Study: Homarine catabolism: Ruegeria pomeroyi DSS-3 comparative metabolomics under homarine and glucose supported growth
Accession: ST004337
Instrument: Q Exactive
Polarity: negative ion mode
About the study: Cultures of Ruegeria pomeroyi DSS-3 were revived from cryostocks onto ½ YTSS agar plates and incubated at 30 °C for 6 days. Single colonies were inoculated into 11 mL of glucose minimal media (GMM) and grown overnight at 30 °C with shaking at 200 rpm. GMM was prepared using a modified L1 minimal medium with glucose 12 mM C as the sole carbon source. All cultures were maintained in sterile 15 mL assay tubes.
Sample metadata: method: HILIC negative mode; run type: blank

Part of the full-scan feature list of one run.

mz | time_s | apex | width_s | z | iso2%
61.0264 | 1142 | 5.2e4 | 29 | - | -
147.0302 | 1142 | 4.4e4 | 22 | - | -
95.0602 | 1142 | 4.2e4 | 30 | - | -
204.0886 | 1142 | 3.9e4 | 12 | - | -
156.0557 | 1142 | 3.6e4 | 38 | - | -
174.0777 | 1142 | 3.4e4 | 16 | - | -
220.9358 | 1143 | 7.3e4 | 30 | - | -
200.0936 | 1144 | 4.5e4 | 20 | - | -
158.0462 | 1144 | 4.1e4 | 29 | - | -
162.0776 | 1144 | 3.9e4 | 19 | - | -
188.0570 | 1144 | 3.7e4 | 29 | - | -
230.1045 | 1144 | 3.2e4 | 12 | - | -
101.0344 | 1145 | 4.7e4 | 46 | - | -
88.9868 | 1145 | 4.4e4 | 34 | - | -
72.9918 | 1145 | 4.0e4 | 18 | - | -
104.0241 | 1145 | 3.9e4 | 17 | - | -
61.0164 | 1146 | 8.0e4 | 8 | - | -
193.0724 | 1146 | 4.6e4 | 30 | - | -
135.0665 | 1146 | 4.2e4 | 24 | - | -
176.0821 | 1146 | 3.3e4 | 14 | - | -
280.9041 | 1146 | 3.5e4 | 33 | - | -
116.0341 | 1147 | 5.1e4 | 38 | - | -
61.0167 | 1148 | 1.6e5 | 5 | - | -
214.0813 | 1148 | 9.6e4 | 23 | - | -
298.9136 | 1148 | 8.3e4 | 53 | - | -
146.0543 | 1148 | 4.5e4 | 15 | - | -
123.9802 | 1148 | 3.3e4 | 54 | - | -
205.0725 | 1149 | 5.3e4 | 37 | - | -
75.9933 | 1149 | 4.3e4 | 16 | - | -
183.0669 | 1149 | 3.7e4 | 21 | - | -
198.9536 | 1150 | 1.4e5 | 144 | - | -
61.0031 | 1151 | 6.9e4 | 10 | - | -
180.0771 | 1151 | 3.9e4 | 13 | - | -
225.0889 | 1151 | 3.4e4 | 15 | - | -
137.0458 | 1151 | 3.4e4 | 11 | - | -
61.0014 | 1152 | 1.4e5 | 6 | - | -
164.9832 | 1152 | 3.8e4 | 16 | - | -
92.0322 | 1153 | 5.8e4 | 16 | - | -
173.9565 | 1153 | 3.4e4 | 7 | - | -
99.0075 | 1153 | 3.2e4 | 9 | - | -
143.0704 | 1154 | 3.6e4 | 14 | - | -
174.0778 | 1154 | 3.1e4 | 8 | - | -
61.0169 | 1155 | 1.1e5 | 10 | - | -
61.0042 | 1155 | 4.3e4 | 12 | - | -
117.0909 | 1155 | 3.4e4 | 40 | - | -
82.9597 | 1155 | 3.3e4 | 25 | - | -
210.0780 | 1158 | 4.1e4 | 47 | - | -
61.0259 | 1158 | 3.5e4 | 10 | - | -
283.6296 | 1159 | 3.3e4 | 27 | - | -
258.9210 | 1160 | 1.1e5 | 62 | - | -
191.0932 | 1161 | 4.8e4 | 34 | - | -
61.0088 | 1162 | 7.7e4 | 38 | - | -
116.9583 | 1162 | 4.0e4 | 22 | - | -
122.0347 | 1163 | 2.1e5 | 8 | - | -
257.9246 | 1163 | 3.9e4 | 17 | - | -
61.0163 | 1167 | 1.3e5 | 4 | - | -
61.0086 | 1167 | 9.2e4 | 12 | - | -
61.0268 | 1168 | 3.8e4 | 8 | - | -
174.0665 | 1169 | 5.5e4 | 36 | - | -
158.0462 | 1169 | 5.0e4 | 8 | - | -
75.9933 | 1169 | 4.3e4 | 20 | - | -
117.0909 | 1170 | 3.7e4 | 13 | - | -
115.0056 | 1170 | 3.5e4 | 19 | - | -
138.9866 | 1171 | 3.1e4 | 21 | - | -
115.0501 | 1172 | 4.0e4 | 33 | - | -
276.9316 | 1173 | 5.8e4 | 105 | - | -
61.0165 | 1174 | 7.9e4 | 22 | - | -
336.8985 | 1175 | 5.5e4 | 52 | - | -
197.9572 | 1175 | 3.3e4 | 17 | - | -
103.0388 | 1175 | 3.1e4 | 13 | - | -
358.8805 | 1176 | 3.2e4 | 15 | - | -
66.0085 | 1177 | 2.5e5 | 10 | - | -
84.0271 | 1177 | 5.4e4 | 19 | - | -
203.0933 | 1177 | 4.2e4 | 57 | - | -
137.0458 | 1177 | 4.2e4 | 10 | - | -
132.0193 | 1177 | 4.1e4 | 36 | - | -
138.9865 | 1177 | 3.5e4 | 13 | - | -
61.0021 | 1178 | 1.2e5 | 7 | - | -
248.9731 | 1178 | 4.4e4 | 85 | - | -
72.9918 | 1178 | 4.3e4 | 26 | - | -
115.0137 | 1178 | 3.4e4 | 16 | - | -
135.0665 | 1178 | 3.3e4 | 41 | - | -
158.0350 | 1178 | 3.1e4 | 6 | - | -
188.0571 | 1180 | 4.0e4 | 7 | - | -
122.0348 | 1181 | 3.6e5 | 27 | - | -
131.0353 | 1181 | 2.3e5 | 56 | - | -
149.0459 | 1181 | 1.6e5 | 11 | - | -
214.0813 | 1181 | 9.8e4 | 22 | - | -
61.0086 | 1181 | 7.0e4 | 21 | - | -
142.0400 | 1181 | 4.9e4 | 21 | - | -
135.0302 | 1181 | 4.7e4 | 47 | - | -
141.0295 | 1181 | 3.9e4 | 24 | - | -
280.9039 | 1181 | 3.5e4 | 21 | - | -
107.0432 | 1182 | 1.9e5 | 39 | - | -
99.0187 | 1182 | 1.5e5 | 54 | - | -
151.0615 | 1182 | 5.2e4 | 27 | - | -
126.0297 | 1182 | 4.8e4 | 16 | - | -
191.0932 | 1182 | 4.3e4 | 14 | - | -
156.0558 | 1182 | 3.4e4 | 18 | - | -
158.0714 | 1183 | 3.9e4 | 28 | - | -
103.0387 | 1186 | 3.7e4 | 11 | - | -
61.0169 | 1187 | 7.7e4 | 14 | - | -
72.9918 | 1188 | 4.8e4 | 13 | - | -
85.0394 | 1188 | 4.4e4 | 18 | - | -
135.0188 | 1188 | 3.4e4 | 30 | - | -
107.0369 | 1189 | 3.8e4 | 13 | - | -
61.0268 | 1189 | 3.5e4 | 5 | - | -
153.0296 | 1189 | 3.3e4 | 16 | - | -
101.0344 | 1190 | 5.3e4 | 21 | - | -
73.0157 | 1190 | 4.0e4 | 8 | - | -
115.0057 | 1192 | 4.1e4 | 28 | - | -
168.0406 | 1192 | 3.4e4 | 17 | - | -
61.0181 | 1194 | 5.1e4 | 10 | - | -
176.0458 | 1194 | 4.3e4 | 44 | - | -
183.0668 | 1195 | 5.3e4 | 24 | - | -
76.9901 | 1195 | 3.9e4 | 10 | - | -
162.0776 | 1195 | 3.7e4 | 33 | - | -
147.0302 | 1195 | 3.6e4 | 16 | - | -
257.9247 | 1195 | 3.2e4 | 13 | - | -
191.0568 | 1196 | 5.4e4 | 14 | - | -
161.0823 | 1196 | 4.9e4 | 27 | - | -
203.0933 | 1196 | 4.8e4 | 10 | - | -
76.9688 | 1196 | 2.9e5 | 65 | - | -
144.0556 | 1196 | 1.2e5 | 12 | - | -
166.0612 | 1196 | 1.1e5 | 9 | - | -
158.0463 | 1196 | 6.1e4 | 27 | - | -
174.0665 | 1196 | 6.0e4 | 13 | - | -
146.0543 | 1196 | 5.7e4 | 25 | - | -
203.0568 | 1196 | 4.0e4 | 12 | - | -
204.0885 | 1196 | 3.9e4 | 11 | - | -
115.0024 | 1196 | 3.8e4 | 31 | - | -
157.0112 | 1197 | 4.5e4 | 106 | - | -
147.0189 | 1199 | 3.2e4 | 10 | - | -
237.1242 | 1201 | 4.0e4 | 36 | - | -
197.9572 | 1201 | 4.0e4 | 29 | - | -
228.0695 | 1201 | 3.3e4 | 15 | - | -
61.0087 | 1202 | 5.8e4 | 13 | - | -
115.0137 | 1203 | 3.3e4 | 12 | - | -
131.0352 | 1204 | 3.1e5 | 33 | - | -
118.0398 | 1204 | 3.0e5 | 43 | - | -
225.0889 | 1204 | 6.6e4 | 12 | - | -
191.0931 | 1204 | 6.4e4 | 31 | - | -
174.0776 | 1204 | 5.3e4 | 42 | - | -
204.0886 | 1204 | 4.9e4 | 6 | - | -
162.0775 | 1204 | 4.7e4 | 9 | - | -
237.0893 | 1204 | 3.4e4 | 13 | - | -
280.9038 | 1204 | 3.3e4 | 5 | - | -
155.0452 | 1205 | 3.4e4 | 14 | - | -
246.9296 | 1206 | 3.3e4 | 15 | - | -
142.0400 | 1208 | 3.8e4 | 9 | - | -
94.9629 | 1209 | 3.3e4 | 9 | - | -
61.0086 | 1210 | 7.2e4 | 5 | - | -
92.0322 | 1210 | 4.7e4 | 57 | - | -
320.8955 | 1211 | 5.3e4 | 84 | - | -
96.9684 | 1212 | 1.2e5 | 15 | - | -
61.0166 | 1213 | 1.2e5 | 6 | - | -
61.0359 | 1213 | 1.1e5 | 10 | - | -
160.0507 | 1214 | 1.1e5 | 14 | - | -
154.0612 | 1214 | 5.8e4 | 24 | - | -
61.0091 | 1214 | 5.7e4 | 10 | - | -
164.0820 | 1214 | 5.1e4 | 16 | - | -
76.0027 | 1214 | 4.8e4 | 20 | - | -
180.0770 | 1214 | 3.7e4 | 11 | - | -
149.0346 | 1214 | 3.7e4 | 8 | - | -
98.9655 | 1214 | 3.2e4 | 11 | - | -
61.0260 | 1215 | 5.2e4 | 45 | - | -
103.0388 | 1215 | 3.6e4 | 16 | - | -
124.0505 | 1216 | 2.5e5 | 81 | - | -
84.0190 | 1216 | 1.1e5 | 9 | - | -
94.0398 | 1216 | 4.0e4 | 15 | - | -
182.0564 | 1216 | 3.9e4 | 7 | - | -
177.0410 | 1216 | 3.7e4 | 22 | - | -
73.0156 | 1217 | 4.1e4 | 18 | - | -
61.0265 | 1218 | 5.3e4 | 37 | - | -
162.0298 | 1218 | 3.3e4 | 8 | - | -
232.0836 | 1220 | 3.8e4 | 19 | - | -
78.9577 | 1220 | 3.8e4 | 26 | - | -
358.8803 | 1220 | 3.1e4 | 7 | - | -
235.1212 | 1221 | 3.6e4 | 14 | - | -
168.0406 | 1221 | 3.4e4 | 10 | - | -
61.0167 | 1222 | 1.2e5 | 6 | - | -
61.0086 | 1222 | 6.1e4 | 10 | - | -
72.9918 | 1222 | 4.6e4 | 40 | - | -
115.0501 | 1222 | 4.0e4 | 34 | - | -
214.0801 | 1223 | 1.0e5 | 101 | - | -
174.0777 | 1223 | 4.0e4 | 10 | - | -
172.9695 | 1224 | 3.1e4 | 6 | - | -
95.0602 | 1225 | 3.6e4 | 13 | - | -
137.0345 | 1226 | 1.4e5 | 36 | - | -
162.0776 | 1226 | 4.4e4 | 13 | - | -
123.9320 | 1226 | 3.6e4 | 18 | - | -
182.0563 | 1226 | 3.3e4 | 5 | - | -
167.0565 | 1226 | 3.2e4 | 5 | - | -
105.0446 | 1227 | 3.4e5 | 134 | - | -
131.0353 | 1227 | 2.5e5 | 10 | - | -
133.0508 | 1227 | 2.5e5 | 94 | - | -
118.0398 | 1227 | 2.4e5 | 24 | - | -
94.9918 | 1227 | 1.7e5 | 102 | - | -
61.0359 | 1227 | 8.5e4 | 6 | - | -
89.0132 | 1227 | 7.9e4 | 6 | - | -
